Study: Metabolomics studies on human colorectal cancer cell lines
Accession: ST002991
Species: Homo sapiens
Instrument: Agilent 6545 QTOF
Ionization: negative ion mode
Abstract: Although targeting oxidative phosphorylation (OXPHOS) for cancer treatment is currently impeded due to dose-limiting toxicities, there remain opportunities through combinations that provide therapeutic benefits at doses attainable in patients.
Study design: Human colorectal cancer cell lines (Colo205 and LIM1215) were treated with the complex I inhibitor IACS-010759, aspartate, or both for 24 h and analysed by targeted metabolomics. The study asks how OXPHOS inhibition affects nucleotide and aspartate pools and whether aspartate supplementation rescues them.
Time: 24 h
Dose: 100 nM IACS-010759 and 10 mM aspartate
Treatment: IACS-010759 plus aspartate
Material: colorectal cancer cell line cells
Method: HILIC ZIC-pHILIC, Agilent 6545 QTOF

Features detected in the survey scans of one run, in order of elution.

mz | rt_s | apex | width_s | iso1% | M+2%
342.046 | 374 | 1.9e3 | 9 | - | -
436.087 | 374 | 4.5e3 | 99 | - | -
394.998 | 374 | 3.5e3 | 70 | - | -
594.991 | 374 | 2.6e3 | 8 | - | -
331.001 | 374 | 2.4e3 | 26 | - | -
250.976 | 375 | 2.7e3 | 8 | - | -
498.977 | 375 | 2.0e3 | 16 | - | -
764.545 | 376 | 2.5e3 | 20 | - | -
220.936 | 377 | 1.9e3 | 7 | - | -
149.995 | 378 | 1.9e3 | 15 | - | -
255.087 | 378 | 2.0e3 | 20 | - | -
560.901 | 380 | 4.6e3 | 11 | - | -
444.996 | 380 | 3.2e3 | 14 | - | -
418.099 | 380 | 3.2e3 | 7 | - | -
108.997 | 381 | 3.1e3 | 39 | - | -
716.552 | 381 | 2.7e3 | 3 | - | -
795.558 | 381 | 1.9e3 | 55 | - | -
354.052 | 382 | 2.2e3 | 6 | - | -
61.003 | 383 | 2.0e3 | 11 | - | -
331.001 | 383 | 2.5e3 | 6 | - | -
372.098 | 383 | 1.9e3 | 5 | - | -
416.111 | 384 | 3.4e3 | 16 | - | -
434.122 | 385 | 2.9e3 | 16 | - | -
436.110 | 386 | 2.4e3 | 12 | - | -
255.252 | 387 | 4.7e3 | 39 | - | -
444.997 | 387 | 3.9e3 | 5 | - | -
239.158 | 390 | 4.3e3 | 56 | - | -
418.099 | 390 | 3.3e3 | 9 | - | -
247.455 | 391 | 4.3e3 | 7 | - | -
339.221 | 391 | 3.1e3 | 32 | - | -
250.978 | 391 | 3.0e3 | 33 | - | -
132.938 | 391 | 2.0e3 | 9 | - | -
98.956 | 391 | 1.9e3 | 8 | - | -
764.515 | 392 | 2.2e3 | 5 | - | -
764.557 | 392 | 2.0e3 | 5 | - | -
874.667 | 392 | 1.9e3 | 62 | - | -
92.025 | 395 | 1.9e3 | 5 | - | -
746.547 | 395 | 1.9e3 | 43 | - | -
391.092 | 397 | 2.0e3 | 34 | - | -
434.099 | 397 | 4.8e3 | 87 | - | -
247.461 | 397 | 4.2e3 | 8 | - | -
760.513 | 397 | 2.1e3 | 70 | - | -
885.546 | 397 | 1.8e3 | 63 | - | -
416.111 | 399 | 3.4e3 | 13 | - | -
352.098 | 399 | 7.0e3 | 10 | - | -
560.899 | 399 | 4.2e3 | 7 | - | -
115.920 | 399 | 3.1e3 | 68 | - | -
373.083 | 399 | 2.7e3 | 156 | - | -
779.560 | 401 | 1.9e3 | 7 | - | -
283.283 | 402 | 6.7e3 | 60 | - | -
828.989 | 402 | 3.2e3 | 835 | - | -
749.531 | 402 | 1.9e3 | 41 | - | -
594.990 | 404 | 2.5e3 | 8 | - | -
444.996 | 404 | 4.4e3 | 19 | - | -
233.039 | 404 | 1.9e3 | 33 | - | -
284.267 | 405 | 3.1e3 | 60 | - | -
480.969 | 405 | 2.4e3 | 23 | - | -
76.981 | 405 | 2.0e3 | 16 | - | -
255.251 | 406 | 5.7e3 | 33 | - | -
835.534 | 406 | 2.5e3 | 36 | - | -
364.893 | 406 | 2.5e3 | 44 | - | -
1044.932 | 407 | 2.1e3 | 81 | - | -
988.013 | 407 | 1.9e3 | 32 | - | -
293.196 | 408 | 3.4e3 | 32 | - | -
108.020 | 408 | 2.7e3 | 38 | - | -
256.236 | 408 | 2.2e3 | 47 | - | -
132.937 | 408 | 1.9e3 | 19 | - | -
120.053 | 409 | 4.6e3 | 37 | - | -
132.923 | 409 | 3.5e3 | 54 | - | -
994.935 | 409 | 2.0e3 | 97 | - | -
247.457 | 410 | 4.7e3 | 13 | - | -
181.006 | 410 | 3.8e3 | 72 | - | -
295.002 | 410 | 2.5e3 | 47 | - | -
372.098 | 410 | 2.0e3 | 8 | - | -
357.931 | 410 | 1.9e3 | 26 | - | -
418.098 | 411 | 3.7e3 | 18 | - | -
998.015 | 411 | 2.4e3 | 58 | - | -
352.097 | 412 | 8.1e3 | 11 | - | -
416.112 | 412 | 3.9e3 | 12 | - | -
331.001 | 412 | 2.6e3 | 29 | - | -
180.989 | 412 | 7.2e3 | 60 | - | -
344.999 | 412 | 3.6e3 | 37 | - | -
722.511 | 412 | 2.1e3 | 81 | - | -
394.975 | 413 | 8.6e3 | 669 | - | -
544.991 | 414 | 3.5e3 | 12 | - | -
312.192 | 414 | 1.9e3 | 17 | - | -
380.999 | 414 | 2.2e3 | 22 | - | -
135.985 | 415 | 5.5e3 | 49 | - | -
380.976 | 416 | 4.0e3 | 70 | - | -
430.973 | 416 | 3.0e3 | 76 | - | -
327.180 | 416 | 1.9e3 | 10 | - | -
265.148 | 417 | 3.0e3 | 74 | - | -
944.939 | 417 | 2.4e3 | 100 | - | -
90.010 | 418 | 8.2e3 | 95 | - | -
498.978 | 418 | 5.1e3 | 9 | - | -
247.454 | 418 | 4.6e3 | 5 | - | -
245.004 | 418 | 4.1e3 | 74 | - | -
250.976 | 418 | 2.9e3 | 7 | - | -
434.124 | 419 | 2.5e3 | 15 | - | -
603.960 | 420 | 5.8e3 | 720 | - | -
195.005 | 420 | 3.8e3 | 60 | - | -
111.000 | 420 | 3.7e3 | 64 | - | -
746.511 | 420 | 2.3e3 | 14 | - | -
444.973 | 420 | 8.1e3 | 597 | - | -
339.200 | 420 | 7.3e3 | 71 | - | -
130.993 | 420 | 6.6e3 | 47 | - | -
326.187 | 420 | 3.5e3 | 37 | - | -
244.985 | 421 | 7.7e3 | 66 | - | -
606.850 | 421 | 2.7e3 | 78 | - | -
581.959 | 421 | 2.4e3 | 350 | - | -
231.005 | 422 | 5.3e3 | 74 | - | -
471.965 | 422 | 6.6e3 | 33 | - | -
281.003 | 422 | 4.4e3 | 60 | - | -
604.850 | 422 | 3.0e3 | 67 | - | -
240.160 | 422 | 2.4e3 | 32 | - | -
693.971 | 422 | 1.9e3 | 179 | - | -
326.206 | 422 | 1.9e3 | 7 | - | -
599.156 | 423 | 2.6e3 | 81 | - | -
379.932 | 423 | 1.9e3 | 33 | - | -
141.924 | 424 | 3.5e3 | 49 | - | -
144.992 | 424 | 3.0e3 | 22 | - | -
96.009 | 424 | 2.6e3 | 11 | - | -
372.098 | 424 | 1.8e3 | 14 | - | -
247.459 | 424 | 4.8e3 | 7 | - | -
94.005 | 424 | 2.9e3 | 78 | - | -
297.153 | 425 | 5.9e3 | 64 | - | -
120.053 | 425 | 4.7e3 | 14 | - | -
339.221 | 425 | 4.3e3 | 21 | - | -
258.940 | 425 | 3.2e3 | 5 | - | -
594.990 | 425 | 2.8e3 | 5 | - | -
498.953 | 426 | 8.3e3 | 41 | - | -
196.028 | 426 | 7.7e3 | 9 | - | -
311.188 | 426 | 7.3e3 | 68 | - | -
987.011 | 426 | 6.5e3 | 61 | - | -
394.998 | 426 | 4.5e3 | 52 | - | -
603.985 | 426 | 2.6e3 | 9 | - | -
199.007 | 426 | 2.6e3 | 51 | - | -
194.988 | 427 | 8.0e3 | 45 | - | -
416.112 | 427 | 4.0e3 | 10 | - | -
340.203 | 427 | 2.2e3 | 43 | - | -
164.003 | 427 | 2.1e3 | 9 | - | -
346.934 | 427 | 1.9e3 | 11 | - | -
416.088 | 427 | 7.7e3 | 73 | - | -
325.205 | 427 | 7.0e3 | 78 | - | -
163.988 | 427 | 3.9e3 | 20 | - | -
122.968 | 427 | 3.8e3 | 5 | - | -
242.961 | 427 | 3.0e3 | 22 | - | -
197.958 | 427 | 2.8e3 | 11 | - | -
331.000 | 427 | 2.6e3 | 16 | - | -
183.012 | 427 | 2.2e3 | 22 | - | -
258.921 | 428 | 7.9e3 | 10 | - | -
164.984 | 428 | 7.4e3 | 19 | - | -
312.171 | 428 | 3.7e3 | 64 | - | -
196.045 | 428 | 3.6e3 | 9 | - | -
165.000 | 428 | 3.5e3 | 22 | - | -
220.936 | 428 | 2.8e3 | 20 | - | -
112.999 | 428 | 2.7e3 | 11 | - | -
302.928 | 428 | 2.6e3 | 37 | - | -
112.986 | 429 | 5.4e3 | 18 | - | -
114.937 | 429 | 3.2e3 | 9 | - | -
138.987 | 429 | 2.7e3 | 11 | - | -
434.123 | 429 | 1.9e3 | 3 | - | -
280.983 | 429 | 8.5e3 | 61 | - | -
375.031 | 429 | 4.5e3 | 6 | - | -
345.000 | 429 | 3.9e3 | 38 | - | -
131.007 | 429 | 3.6e3 | 38 | - | -
260.128 | 429 | 3.3e3 | 9 | - | -
154.087 | 429 | 2.8e3 | 29 | - | -
375.053 | 429 | 2.6e3 | 5 | - | -
228.159 | 429 | 2.2e3 | 5 | - | -
388.969 | 430 | 8.1e3 | 6 | - | -
115.076 | 430 | 6.6e3 | 3 | - | -
173.080 | 430 | 6.2e3 | 5 | - | -
235.170 | 430 | 4.8e3 | 4 | - | -
388.990 | 430 | 4.6e3 | 7 | - | -
115.040 | 430 | 4.1e3 | 3 | - | -
943.532 | 430 | 3.5e3 | 3 | 59 | -
66.020 | 430 | 3.4e3 | 14 | - | -
115.090 | 430 | 3.4e3 | 6 | - | -
147.043 | 430 | 3.2e3 | 5 | - | -
915.500 | 430 | 3.0e3 | 3 | - | -
152.987 | 430 | 3.0e3 | 3 | - | -
138.020 | 430 | 2.6e3 | 80 | - | -
299.147 | 430 | 2.6e3 | 4 | - | -
356.049 | 430 | 2.6e3 | 5 | - | -
113.061 | 430 | 2.5e3 | 21 | - | -
241.163 | 430 | 2.2e3 | 4 | - | -
99.045 | 430 | 1.9e3 | 13 | - | -
171.030 | 431 | 8.8e3 | 3 | - | -
187.061 | 431 | 8.2e3 | 5 | - | -
156.996 | 431 | 7.6e3 | 4 | - | -
202.108 | 431 | 7.4e3 | 4 | - | -
143.021 | 431 | 7.4e3 | 3 | - | -
66.010 | 431 | 6.8e3 | 37 | - | -
341.182 | 431 | 6.0e3 | 3 | - | -
236.094 | 431 | 6.0e3 | 3 | - | -
156.005 | 431 | 5.9e3 | 4 | - | -
171.065 | 431 | 5.8e3 | 5 | - | -
214.145 | 431 | 5.5e3 | 3 | - | -
127.054 | 431 | 5.4e3 | 3 | - | -
